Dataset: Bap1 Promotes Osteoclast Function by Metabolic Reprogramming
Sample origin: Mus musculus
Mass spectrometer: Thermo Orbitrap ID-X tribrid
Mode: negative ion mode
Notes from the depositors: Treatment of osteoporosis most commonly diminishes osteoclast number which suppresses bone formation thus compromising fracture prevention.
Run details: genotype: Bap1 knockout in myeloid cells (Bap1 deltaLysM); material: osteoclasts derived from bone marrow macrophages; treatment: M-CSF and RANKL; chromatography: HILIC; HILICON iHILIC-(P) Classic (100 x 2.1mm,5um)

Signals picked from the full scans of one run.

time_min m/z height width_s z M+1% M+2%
4.06 150.887 1.5e3 14 - - -
4.09 258.075 3.0e4 11 - - -
4.09 256.056 1.6e4 7 1 12 -
4.09 331.126 1.6e4 7 - - -
4.09 425.125 1.0e4 9 - - -
4.09 260.072 9.9e3 11 - - -
4.09 222.098 9.6e3 11 - - -
4.09 360.033 9.3e3 9 - - -
4.09 208.029 8.9e3 7 - - -
4.09 362.030 4.2e3 7 - - -
4.09 233.078 4.2e3 7 - - -
4.09 197.973 3.5e3 21 - - -
4.09 287.136 3.4e3 7 - - -
4.09 130.090 2.6e3 11 - - -
4.09 154.062 2.5e3 7 - - -
4.09 234.931 2.1e3 29 - - -
4.09 188.093 2.0e3 14 - - -
4.09 138.067 1.6e3 9 - - -
4.12 132.868 3.3e4 16 - - -
4.12 187.098 3.2e4 9 - - -
4.12 162.982 2.1e4 46 - - -
4.12 142.973 1.8e4 23 - - -
4.12 238.039 1.2e4 7 - - -
4.12 89.970 9.6e3 20 - - -
4.12 164.012 6.6e3 32 - - -
4.12 236.079 5.0e3 16 - - -
4.12 179.050 4.6e3 14 - - -
4.12 111.056 3.2e3 18 - - -
4.12 214.028 3.1e3 29 - - -
4.12 108.920 3.1e3 32 - - -
4.12 140.046 3.0e3 7 - - -
4.12 118.992 2.9e3 23 - - -
4.12 106.923 2.9e3 25 - - -
4.12 96.972 2.2e3 13 - - -
4.12 359.036 2.1e3 7 - - -
4.12 248.980 2.0e3 11 - - -
4.15 239.004 2.7e4 11 - - -
4.15 179.056 1.5e4 7 - - -
4.15 191.020 1.5e4 7 - - -
4.15 149.045 9.7e3 9 - - -
4.15 191.092 8.5e3 7 - - -
4.15 238.008 8.3e3 7 - - -
4.15 125.946 5.9e3 23 - - -
4.15 366.103 5.6e3 7 - - -
4.15 346.161 5.3e3 11 - - -
4.15 131.046 5.0e3 9 - - -
4.15 125.036 4.7e3 23 - - -
4.15 171.041 3.8e3 16 - - -
4.15 219.078 3.7e3 9 - - -
4.15 129.067 3.7e3 11 - - -
4.15 256.067 3.3e3 11 - - -
4.15 125.097 2.7e3 9 - - -
4.15 157.062 2.2e3 11 - - -
4.18 212.023 3.7e4 7 - - -
4.18 319.097 2.6e4 7 - - -
4.18 685.204 2.4e4 7 1 31 16
4.18 130.957 2.3e4 5 - - -
4.18 163.025 2.1e4 9 - - -
4.18 207.051 9.3e3 11 - - -
4.18 293.115 8.2e3 7 - - -
4.18 145.062 8.0e3 9 - - -
4.18 161.057 6.5e3 16 - - -
4.18 185.057 4.9e3 5 - - -
4.18 187.061 3.8e3 11 - - -
4.18 247.119 3.6e3 11 - - -
4.18 103.004 3.0e3 16 - - -
4.21 136.892 3.2e4 14 - - -
4.21 302.136 3.2e4 7 - - -
4.21 342.096 3.1e4 7 - - -
4.21 290.088 3.1e4 7 - - -
4.21 88.004 2.3e4 18 - - -
4.21 134.865 2.2e4 72 - - -
4.21 101.024 2.2e4 13 - - -
4.21 245.114 2.1e4 7 - - -
4.21 269.015 1.8e4 5 - - -
4.21 126.905 1.8e4 23 - - -
4.21 227.104 1.7e4 7 - - -
4.21 192.553 1.6e4 7 - - -
4.21 123.902 1.4e4 92 - - -
4.21 278.055 1.4e4 9 - - -
4.21 382.083 1.4e4 11 - - -
4.21 410.113 1.2e4 11 - - -
4.21 96.977 1.1e4 20 - - -
4.21 119.025 8.5e3 152 - - -
4.21 279.099 8.1e3 7 1 20 -
4.21 144.030 7.9e3 7 - - -
4.21 215.093 5.4e3 11 - - -
4.21 261.088 5.0e3 7 - - -
4.21 201.077 4.5e3 14 - - -
4.21 316.152 4.5e3 13 - - -
4.21 220.029 4.4e3 7 - - -
4.21 229.072 4.0e3 25 - - -
4.21 408.097 4.0e3 7 - - -
4.21 203.092 3.7e3 12 - - -
4.21 217.108 3.6e3 20 - - -
4.21 160.061 3.5e3 18 - - -
4.21 133.052 3.5e3 30 - - -
4.21 232.094 3.4e3 7 - - -
4.21 96.960 3.3e3 39 - - -
4.21 219.088 3.3e3 14 - - -
